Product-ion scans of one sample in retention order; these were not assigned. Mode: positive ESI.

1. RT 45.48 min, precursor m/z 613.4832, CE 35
**++++ 50-100%** 595.374
**+++ 20-50%** 521.387, 539.559
**++ 5-20%** 315.257, 335.242, 337.204, 475.352, 489.480, 503.300, 515.420, 517.420, 529.443, 543.239, 557.371, 577.380
**+ 0-5%** 213.261, 297.238, 313.311, 333.362, 341.187, 383.312, 405.307, 433.237, 435.448, 437.494, 449.320, 487.547, 491.496, 501.474, 511.484, 525.526, 559.539

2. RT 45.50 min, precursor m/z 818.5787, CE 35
**++++ 50-100%** 639.472
**+++ 20-50%** 335.259
**++ 5-20%** 337.211, 361.264, 547.502, 621.487, 783.444
**+ 0-5%** 801.059

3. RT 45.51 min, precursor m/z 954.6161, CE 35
**++++ 50-100%** 613.418, 935.630
**+++ 20-50%** 521.437, 659.388, 698.431, 918.468, 936.929
**++ 5-20%** 361.360, 443.395, 453.186, 463.424, 471.276, 479.163, 503.844, 571.417, 595.571, 611.351, 637.681, 663.783, 676.375, 683.550, 739.518, 743.117, 748.055, 765.361, 789.274, 791.329, 859.799, 865.520, 873.054, 895.007, 934.664
**+ 0-5%** 514.192, 660.371, 757.211, 792.748

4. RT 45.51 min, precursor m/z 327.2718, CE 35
**++++ 50-100%** 309.171
**++ 5-20%** 213.164, 227.121, 291.164, 296.285
**+ 0-5%** 129.074, 143.096, 281.280

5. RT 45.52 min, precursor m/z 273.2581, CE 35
**++++ 50-100%** 149.132, 163.140, 203.251, 217.204
**+++ 20-50%** 135.178, 177.198
**++ 5-20%** 106.985, 109.112, 121.157, 123.130, 147.142, 161.126, 191.137, 231.249, 245.204, 255.123
**+ 0-5%** 151.094, 171.046

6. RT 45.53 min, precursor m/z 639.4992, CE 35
**++++ 50-100%** 547.408, 621.354
**+++ 20-50%** 565.463
**++ 5-20%** 267.204, 269.314, 271.234, 285.271, 287.296, 335.228, 337.270, 361.209, 377.354, 389.143, 443.344, 461.404, 487.427, 527.575, 529.478, 555.477, 569.278
**+ 0-5%** 245.296, 257.312, 297.103, 359.289, 365.352, 379.208, 391.210, 473.440, 495.400, 497.385, 511.445, 519.463, 541.440, 579.319, 583.435, 603.300

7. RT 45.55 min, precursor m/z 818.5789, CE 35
**++++ 50-100%** 639.474
**+++ 20-50%** 335.258
**++ 5-20%** 337.346, 361.376, 547.486, 621.481, 782.971
**+ 0-5%** 783.575, 801.054

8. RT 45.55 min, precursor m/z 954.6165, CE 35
**++++ 50-100%** 613.507, 659.483
**+++ 20-50%** 595.670, 661.425, 791.757, 873.564, 935.917, 938.177
**++ 5-20%** 335.229, 353.323, 397.122, 479.111, 483.754, 501.378, 505.284, 525.814, 533.123, 543.377, 612.372, 627.331, 628.309, 649.556, 660.457, 697.323, 703.583, 717.456, 757.287, 796.887, 823.663, 859.889, 861.362, 887.562, 909.768, 927.526, 933.529, 936.916

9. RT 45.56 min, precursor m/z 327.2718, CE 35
**++++ 50-100%** 309.174
**++ 5-20%** 129.056, 213.150, 249.156, 291.311, 296.262
**+ 0-5%** 143.107, 227.171, 281.210

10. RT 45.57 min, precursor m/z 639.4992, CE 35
**++++ 50-100%** 621.423
**+++ 20-50%** 547.365
**++ 5-20%** 285.323, 287.289, 335.213, 337.377, 363.350, 527.360, 529.411, 555.421, 565.373, 603.496
**+ 0-5%** 267.328, 269.305, 305.207, 311.281, 317.267, 339.355, 361.190, 367.394, 383.326, 389.347, 405.393, 417.351, 431.208, 433.086, 439.342, 447.330, 459.435, 483.330, 487.428, 515.476, 541.524, 583.434

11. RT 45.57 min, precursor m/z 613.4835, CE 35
**++++ 50-100%** 595.459
**+++ 20-50%** 521.511, 539.382
**++ 5-20%** 323.320, 333.339, 335.197, 337.315, 489.457, 503.429, 515.255, 517.509, 529.439, 543.420, 577.563
**+ 0-5%** 213.152, 241.288, 255.247, 355.187, 373.397, 383.414, 395.469, 397.467, 401.401, 421.340, 447.453, 461.364, 463.406, 475.408, 477.455, 557.479

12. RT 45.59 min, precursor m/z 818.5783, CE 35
**++++ 50-100%** 639.450
**+++ 20-50%** 335.244
**++ 5-20%** 337.322, 547.498, 621.439, 783.463
**+ 0-5%** 361.278

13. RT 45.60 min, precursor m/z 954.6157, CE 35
**++++ 50-100%** 613.352, 935.913
**+++ 20-50%** 335.385, 397.445, 595.633, 659.616, 660.420, 697.845, 775.549, 905.892, 935.240, 936.873
**++ 5-20%** 353.412, 489.220, 497.593, 513.075, 658.960, 671.327, 698.527, 731.343, 745.245, 750.616, 771.499, 837.820, 862.258, 880.069, 885.860, 888.007, 892.787, 894.599, 895.468, 907.636, 910.191, 918.163, 934.051, 937.819

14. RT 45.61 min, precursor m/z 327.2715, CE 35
**++++ 50-100%** 309.188
**++ 5-20%** 213.199, 227.057
**+ 0-5%** 129.101, 143.052, 154.994, 291.275

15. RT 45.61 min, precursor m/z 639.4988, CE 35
**++++ 50-100%** 547.535, 621.394
**++ 5-20%** 285.275, 287.330, 335.304, 337.331, 389.264, 527.297, 529.455, 555.425, 565.499, 583.534, 603.627
**+ 0-5%** 257.322, 267.267, 269.274, 325.355, 351.305, 359.284, 363.262, 393.257, 395.258, 405.301, 409.428, 433.368, 443.147, 463.308, 477.559, 487.494, 569.406

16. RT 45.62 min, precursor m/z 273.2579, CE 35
**++++ 50-100%** 149.127, 177.201, 203.232
**+++ 20-50%** 135.170, 189.158, 217.183
**++ 5-20%** 93.065, 137.169, 175.221, 191.203, 255.070
**+ 0-5%** 237.273, 252.750

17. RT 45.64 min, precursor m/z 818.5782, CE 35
**++++ 50-100%** 639.392
**+++ 20-50%** 335.359
**++ 5-20%** 337.304, 547.400, 621.440, 783.309
**+ 0-5%** 361.362, 801.180

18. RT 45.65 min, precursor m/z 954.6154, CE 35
**++++ 50-100%** 613.437
**+++ 20-50%** 595.319, 659.416, 660.404, 697.429, 756.890, 935.796
**++ 5-20%** 369.224, 411.418, 479.273, 496.994, 525.612, 529.258, 535.528, 577.613, 606.388, 621.463, 625.657, 650.116, 668.326, 698.697, 724.582, 727.491, 757.703, 774.748, 791.577, 792.929, 856.271, 862.190, 885.030, 918.522, 923.218, 936.517
**+ 0-5%** 424.040, 839.765, 898.433

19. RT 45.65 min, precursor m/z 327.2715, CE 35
**++++ 50-100%** 309.180
**++ 5-20%** 213.135, 249.197, 291.302
**+ 0-5%** 129.042, 143.111, 155.099, 227.243, 281.260

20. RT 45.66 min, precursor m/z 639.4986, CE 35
**++++ 50-100%** 621.431
**+++ 20-50%** 547.533
**++ 5-20%** 285.227, 335.299, 337.247, 501.415, 529.427, 555.458, 565.344, 603.412
**+ 0-5%** 267.215, 287.179, 339.312, 353.344, 361.295, 363.249, 395.403, 406.921, 461.412, 463.442, 471.239, 487.396, 527.362, 541.426, 569.515, 583.558, 593.491

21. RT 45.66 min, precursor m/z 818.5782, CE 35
**++++ 50-100%** 640.758, 801.395
**+++ 20-50%** 457.325, 473.449, 528.603, 604.161, 605.221, 622.379, 633.651, 677.091, 705.913, 758.635, 766.417, 780.508
**++ 5-20%** 315.265, 335.365, 337.238, 344.362, 359.354, 419.247, 444.386, 458.114, 476.228, 525.574, 548.909, 567.265, 630.708, 657.533, 678.780, 704.663, 733.346, 737.820, 759.531, 783.462, 787.918, 802.467

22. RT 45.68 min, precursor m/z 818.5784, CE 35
**++++ 50-100%** 639.576
**+++ 20-50%** 335.314, 621.457
**++ 5-20%** 337.297, 361.283, 547.429, 638.894, 783.319
**+ 0-5%** 497.348, 800.547

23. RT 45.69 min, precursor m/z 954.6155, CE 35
**++++ 50-100%** 613.637, 659.419, 697.220
**+++ 20-50%** 447.214, 661.268, 697.957, 803.763, 881.546, 907.663, 936.155
**++ 5-20%** 308.186, 335.224, 353.396, 355.137, 393.247, 403.051, 479.367, 503.418, 521.224, 595.531, 643.842, 656.556, 660.398, 673.859, 691.186, 707.566, 721.757, 779.771, 792.738, 825.644, 880.552, 883.434, 898.638, 900.934, 908.478, 916.516

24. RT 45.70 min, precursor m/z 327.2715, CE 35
**++++ 50-100%** 309.198
**++ 5-20%** 213.086, 227.142, 249.145
**+ 0-5%** 129.050, 291.200

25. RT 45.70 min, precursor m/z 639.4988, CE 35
**++++ 50-100%** 547.462, 621.398
**++ 5-20%** 285.206, 287.341, 335.258, 337.293, 361.323, 437.405, 463.461, 529.477, 555.487, 565.514, 603.505
**+ 0-5%** 269.332, 313.276, 325.357, 363.283, 389.336, 391.205, 433.435, 459.414, 487.460, 513.402, 527.417, 541.528, 569.344, 583.608, 593.431

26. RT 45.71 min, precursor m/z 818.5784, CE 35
**++++ 50-100%** 640.698, 801.463
**+++ 20-50%** 636.522, 639.785, 659.635
**++ 5-20%** 317.199, 334.803, 362.405, 369.348, 399.263, 462.774, 496.164, 504.233, 523.248, 541.232, 551.216, 557.703, 571.534, 593.467, 605.138, 621.117, 622.096, 650.989, 657.528, 678.313, 707.684, 723.428, 751.673, 772.922, 774.334, 781.115, 782.714, 800.506, 802.413
**+ 0-5%** 439.165, 770.524

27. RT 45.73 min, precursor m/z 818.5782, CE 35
**++++ 50-100%** 639.415
**+++ 20-50%** 335.308
**++ 5-20%** 337.253, 361.239, 547.527, 621.524, 783.376
**+ 0-5%** 801.115

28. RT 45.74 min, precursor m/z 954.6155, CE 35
**++++ 50-100%** 613.485
**+++ 20-50%** 659.380, 935.745
**++ 5-20%** 315.806, 324.935, 403.448, 417.496, 429.669, 497.300, 521.901, 558.347, 603.787, 609.548, 629.695, 660.223, 683.803, 697.276, 705.792, 711.769, 725.653, 792.495, 843.192, 867.509, 872.331, 908.629, 922.510, 936.545, 937.990
**+ 0-5%** 448.202, 487.336, 503.488, 595.595, 678.651, 814.465, 824.270, 869.599

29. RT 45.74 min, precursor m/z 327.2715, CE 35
**++++ 50-100%** 309.267
**++ 5-20%** 213.190, 227.077, 249.314
**+ 0-5%** 129.130, 143.186, 155.110, 281.089, 291.279

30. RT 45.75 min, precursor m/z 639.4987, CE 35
**++++ 50-100%** 621.482
**+++ 20-50%** 547.441
**++ 5-20%** 267.313, 285.135, 287.237, 335.378, 337.417, 406.926, 501.452, 527.355, 529.531, 555.469, 565.398, 603.558
**+ 0-5%** 241.273, 279.169, 297.173, 339.364, 353.335, 361.356, 389.268, 395.330, 397.322, 423.418, 431.377, 435.327, 463.519, 473.438, 477.439, 541.501, 583.489

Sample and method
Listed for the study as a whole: Physcomitrium patens, blank sample
Mass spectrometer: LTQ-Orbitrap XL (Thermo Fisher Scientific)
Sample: tissue: gametophore; treatment: 18O treatment; strain: Gransden; organism: Physcomitrium patens
Data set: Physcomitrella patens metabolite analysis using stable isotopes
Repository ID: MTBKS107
